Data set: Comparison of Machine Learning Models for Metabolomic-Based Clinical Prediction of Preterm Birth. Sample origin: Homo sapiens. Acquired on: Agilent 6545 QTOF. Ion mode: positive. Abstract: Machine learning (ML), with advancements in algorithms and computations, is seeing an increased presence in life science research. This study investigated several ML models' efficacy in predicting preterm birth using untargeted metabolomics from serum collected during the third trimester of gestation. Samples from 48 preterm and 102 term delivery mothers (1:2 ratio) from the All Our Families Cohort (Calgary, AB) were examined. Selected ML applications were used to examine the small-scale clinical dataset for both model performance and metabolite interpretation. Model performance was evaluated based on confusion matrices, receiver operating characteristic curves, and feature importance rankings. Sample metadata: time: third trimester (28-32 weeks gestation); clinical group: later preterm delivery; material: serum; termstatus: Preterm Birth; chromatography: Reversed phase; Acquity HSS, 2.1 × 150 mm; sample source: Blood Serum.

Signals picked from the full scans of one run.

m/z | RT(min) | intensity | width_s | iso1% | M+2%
303.131 | 3.96 | 1.2e3 | 4 | - | -
176.067 | 3.96 | 9.8e2 | 3 | - | -
101.021 | 3.96 | 7.4e2 | 3 | - | -
163.038 | 3.97 | 1.4e3 | 4 | - | -
283.114 | 3.97 | 8.7e2 | 23 | - | -
170.081 | 3.97 | 6.8e2 | 3 | - | -
255.170 | 3.97 | 5.2e2 | 3 | - | -
192.062 | 3.98 | 2.4e3 | 3 | - | -
263.073 | 3.98 | 1.1e3 | 3 | - | -
291.167 | 3.98 | 3.0e3 | 3 | 13 | -
515.282 | 3.99 | 2.7e3 | 8 | - | -
211.057 | 3.99 | 1.1e3 | 4 | - | -
188.068 | 3.99 | 9.5e2 | 4 | - | -
203.028 | 3.99 | 6.6e2 | 4 | - | -
499.251 | 3.99 | 5.7e2 | 4 | - | -
215.024 | 3.99 | 5.0e2 | 10 | - | -
654.345 | 3.99 | 8.0e2 | 6 | 43 | -
183.100 | 4.00 | 1.8e3 | 7 | - | -
388.219 | 4.00 | 1.6e3 | 3 | 16 | -
257.098 | 4.00 | 1.3e3 | 10 | - | -
543.277 | 4.00 | 6.4e2 | 19 | - | -
427.230 | 4.00 | 4.9e2 | 5 | - | -
127.038 | 4.00 | 4.7e2 | 3 | - | -
541.297 | 4.00 | 3.3e3 | 19 | - | -
241.104 | 4.00 | 1.8e3 | 4 | - | -
764.429 | 4.00 | 8.8e2 | 6 | - | -
183.062 | 4.00 | 6.9e2 | 4 | - | -
112.515 | 4.00 | 6.5e2 | 2 | - | -
516.285 | 4.00 | 6.4e2 | 7 | - | -
167.031 | 4.00 | 5.6e2 | 3 | - | -
189.013 | 4.01 | 1.9e3 | 3 | - | -
158.047 | 4.01 | 1.4e3 | 3 | - | -
386.203 | 4.01 | 1.0e3 | 14 | - | -
559.308 | 4.01 | 1.3e3 | 6 | 33 | -
151.073 | 4.01 | 1.1e3 | 3 | - | -
728.381 | 4.01 | 7.7e2 | 5 | 51 | -
158.117 | 4.01 | 7.1e2 | 8 | - | -
305.148 | 4.01 | 6.9e2 | 3 | - | -
95.086 | 4.01 | 5.8e2 | 15 | - | -
265.103 | 4.01 | 5.7e2 | 8 | - | -
179.067 | 4.02 | 3.3e3 | 4 | 11 | -
137.534 | 4.02 | 9.0e2 | 4 | - | -
700.386 | 4.03 | 1.5e3 | 11 | 38 | -
198.110 | 4.03 | 1.1e3 | 5 | - | -
612.334 | 4.03 | 6.5e2 | 14 | - | -
97.065 | 4.03 | 5.4e2 | 9 | - | -
255.120 | 4.03 | 1.7e3 | 12 | - | -
290.159 | 4.03 | 1.3e3 | 4 | - | -
66.004 | 4.03 | 5.4e2 | 42 | - | -
239.088 | 4.04 | 1.6e3 | 5 | - | -
542.299 | 4.04 | 9.4e2 | 21 | - | -
287.145 | 4.04 | 7.2e2 | 4 | - | -
667.377 | 4.04 | 6.4e2 | 7 | - | -
839.449 | 4.04 | 5.1e2 | 11 | - | -
196.058 | 4.04 | 1.8e3 | 4 | - | -
317.154 | 4.04 | 5.3e2 | 6 | - | -
189.050 | 4.06 | 1.4e3 | 3 | - | -
536.269 | 4.06 | 1.1e3 | 3 | 32 | -
524.282 | 4.06 | 9.3e2 | 8 | - | -
183.033 | 4.06 | 5.2e2 | 4 | - | -
251.088 | 4.06 | 5.4e2 | 10 | - | -
595.326 | 4.06 | 5.1e2 | 22 | - | -
463.289 | 4.06 | 4.9e2 | 8 | - | -
308.688 | 4.07 | 5.3e2 | 8 | - | -
182.987 | 4.07 | 4.9e2 | 5 | - | -
297.129 | 4.07 | 8.8e2 | 11 | - | -
293.185 | 4.08 | 1.4e3 | 3 | - | -
275.079 | 4.08 | 7.6e2 | 6 | - | -
616.368 | 4.09 | 7.0e2 | 12 | 37 | -
331.135 | 4.09 | 4.7e2 | 4 | - | -
100.075 | 4.09 | 1.3e3 | 8 | - | -
165.048 | 4.10 | 1.1e3 | 4 | - | -
211.057 | 4.10 | 1.1e3 | 4 | - | -
414.198 | 4.10 | 6.8e2 | 3 | - | -
235.069 | 4.10 | 6.5e2 | 5 | - | -
640.359 | 4.10 | 9.6e2 | 15 | - | -
361.181 | 4.10 | 9.5e2 | 2 | - | -
128.106 | 4.10 | 5.0e2 | 4 | - | -
115.040 | 4.11 | 5.3e2 | 7 | - | -
441.245 | 4.12 | 1.0e3 | 5 | - | -
289.151 | 4.12 | 6.8e2 | 20 | - | -
594.323 | 4.12 | 1.3e3 | 15 | - | -
255.083 | 4.12 | 1.0e3 | 6 | - | -
177.050 | 4.12 | 5.5e2 | 5 | - | -
161.560 | 4.12 | 4.8e2 | 2 | - | -
264.124 | 4.13 | 2.1e3 | 4 | - | -
237.073 | 4.13 | 4.9e2 | 9 | - | -
243.083 | 4.14 | 1.2e3 | 3 | - | -
472.240 | 4.14 | 5.2e2 | 2 | - | -
127.055 | 4.14 | 4.9e2 | 3 | - | -
344.193 | 4.14 | 2.9e3 | 8 | 19 | -
202.083 | 4.14 | 7.7e2 | 3 | - | -
186.068 | 4.14 | 7.6e2 | 3 | - | -
227.125 | 4.14 | 5.6e2 | 6 | - | -
371.226 | 4.15 | 5.3e2 | 3 | - | -
307.161 | 4.15 | 4.9e2 | 3 | - | -
203.139 | 4.15 | 1.5e3 | 3 | - | -
251.124 | 4.15 | 1.4e3 | 3 | - | -
95.049 | 4.15 | 7.8e2 | 3 | - | -
177.100 | 4.15 | 6.0e2 | 3 | - | -
163.073 | 4.16 | 3.3e3 | 3 | - | -
224.091 | 4.16 | 7.2e2 | 5 | - | -
141.091 | 4.16 | 8.9e2 | 3 | - | -
201.110 | 4.16 | 8.3e2 | 4 | - | -
301.151 | 4.16 | 5.8e2 | 12 | - | -
185.078 | 4.17 | 1.4e3 | 4 | - | -
245.185 | 4.17 | 1.4e3 | 3 | - | -
221.128 | 4.17 | 1.4e3 | 3 | - | -
205.084 | 4.17 | 8.8e2 | 3 | - | -
263.138 | 4.17 | 5.9e2 | 4 | - | -
253.154 | 4.18 | 1.0e3 | 3 | - | -
149.023 | 4.18 | 6.3e2 | 4 | - | -
391.200 | 4.18 | 6.3e2 | 4 | 44 | -
207.099 | 4.19 | 7.8e2 | 6 | - | -
263.051 | 4.19 | 2.8e3 | 3 | 11 | -
213.073 | 4.19 | 1.8e3 | 4 | - | -
509.271 | 4.19 | 6.3e2 | 18 | - | -
333.149 | 4.20 | 2.1e3 | 4 | 17 | -
160.133 | 4.20 | 1.1e3 | 3 | - | -
372.497 | 4.20 | 9.2e2 | 4 | - | -
223.059 | 4.20 | 6.7e2 | 3 | - | -
105.033 | 4.20 | 2.3e3 | 3 | - | -
180.065 | 4.20 | 1.6e3 | 4 | - | -
550.259 | 4.20 | 8.5e2 | 3 | 61 | -
218.063 | 4.20 | 7.7e2 | 4 | - | -
224.029 | 4.20 | 5.3e2 | 4 | - | -
197.115 | 4.21 | 1.1e3 | 5 | - | -
202.047 | 4.21 | 1.0e3 | 3 | - | -
291.167 | 4.21 | 9.5e2 | 6 | - | -
140.012 | 4.21 | 5.1e2 | 3 | - | -
193.143 | 4.21 | 1.1e3 | 6 | - | -
350.207 | 4.21 | 5.2e2 | 3 | - | -
116.049 | 4.22 | 3.0e3 | 6 | - | -
407.187 | 4.22 | 2.2e3 | 3 | 17 | -
227.149 | 4.22 | 8.7e2 | 3 | - | -
372.831 | 4.22 | 4.8e2 | 5 | - | -
148.562 | 4.23 | 8.1e2 | 3 | - | -
123.091 | 4.23 | 5.9e2 | 16 | - | -
294.085 | 4.23 | 5.1e2 | 6 | - | -
222.148 | 4.23 | 4.7e2 | 3 | - | -
123.080 | 4.24 | 1.2e3 | 4 | - | -
301.095 | 4.24 | 5.2e2 | 3 | - | -
235.093 | 4.24 | 1.9e3 | 7 | - | -
287.145 | 4.24 | 9.8e2 | 4 | - | -
364.221 | 4.24 | 7.2e2 | 15 | - | -
278.098 | 4.24 | 5.5e2 | 7 | - | -
513.301 | 4.24 | 4.9e2 | 3 | - | -
622.762 | 4.25 | 1.6e3 | 3 | 65 | -
312.136 | 4.25 | 1.3e3 | 3 | - | -
402.234 | 4.25 | 3.3e3 | 4 | 23 | -
402.862 | 4.25 | 2.0e3 | 3 | 64 | -
311.885 | 4.25 | 1.9e3 | 3 | 28 | -
217.130 | 4.25 | 1.6e3 | 6 | - | -
625.771 | 4.25 | 1.1e3 | 4 | 64 | -
812.458 | 4.25 | 8.4e2 | 12 | - | -
723.402 | 4.25 | 7.8e2 | 9 | - | -
778.445 | 4.25 | 5.8e2 | 9 | - | -
230.107 | 4.25 | 5.6e2 | 6 | - | -
555.312 | 4.25 | 5.4e2 | 18 | - | -
610.319 | 4.25 | 5.3e2 | 6 | - | -
768.432 | 4.26 | 2.7e3 | 5 | 22 | -
626.350 | 4.26 | 2.0e3 | 17 | 30 | -
353.490 | 4.26 | 1.5e3 | 3 | 63 | -
217.097 | 4.26 | 1.4e3 | 4 | - | -
633.753 | 4.26 | 5.9e2 | 3 | 74 | -
129.091 | 4.26 | 5.5e2 | 10 | - | -
420.836 | 4.26 | 4.9e2 | 3 | 80 | -
521.748 | 4.26 | 1.2e3 | 4 | 55 | -
615.782 | 4.26 | 7.6e2 | 3 | - | -
668.361 | 4.26 | 6.6e2 | 10 | - | -
504.777 | 4.26 | 6.4e2 | 6 | 81 | -
361.151 | 4.26 | 5.3e2 | 6 | - | -
532.739 | 4.26 | 4.9e2 | 3 | - | -
811.455 | 4.27 | 1.9e3 | 10 | - | -
670.376 | 4.27 | 1.8e3 | 10 | 37 | -
686.806 | 4.27 | 1.5e3 | 3 | 71 | -
450.880 | 4.27 | 1.3e3 | 3 | 64 | -
635.350 | 4.27 | 1.3e3 | 6 | 49 | -
253.141 | 4.27 | 7.0e2 | 4 | - | -
889.512 | 4.27 | 4.9e2 | 10 | - | -
166.086 | 4.27 | 4.9e2 | 6 | - | -
463.529 | 4.27 | 1.7e3 | 3 | 62 | -
347.898 | 4.27 | 1.0e3 | 3 | 33 | -
175.073 | 4.27 | 8.8e2 | 4 | - | -
348.149 | 4.27 | 8.7e2 | 3 | - | -
950.517 | 4.27 | 6.7e2 | 7 | 50 | -
694.788 | 4.27 | 6.3e2 | 3 | 66 | -
434.518 | 4.28 | 1.0e3 | 4 | 69 | -
207.062 | 4.28 | 1.0e3 | 7 | - | -
765.418 | 4.28 | 9.8e2 | 8 | 44 | -
257.062 | 4.28 | 6.6e2 | 3 | - | -
986.565 | 4.28 | 5.3e2 | 6 | 86 | -
223.144 | 4.28 | 3.4e3 | 4 | 13 | -
705.392 | 4.28 | 1.5e3 | 9 | 44 | -
643.290 | 4.28 | 1.1e3 | 3 | 60 | -
287.142 | 4.28 | 8.0e2 | 5 | - | -
876.484 | 4.28 | 7.3e2 | 10 | 47 | -
421.869 | 4.28 | 6.4e2 | 4 | 79 | -
269.098 | 4.29 | 6.6e2 | 4 | - | -
326.141 | 4.29 | 5.9e2 | 3 | - | -
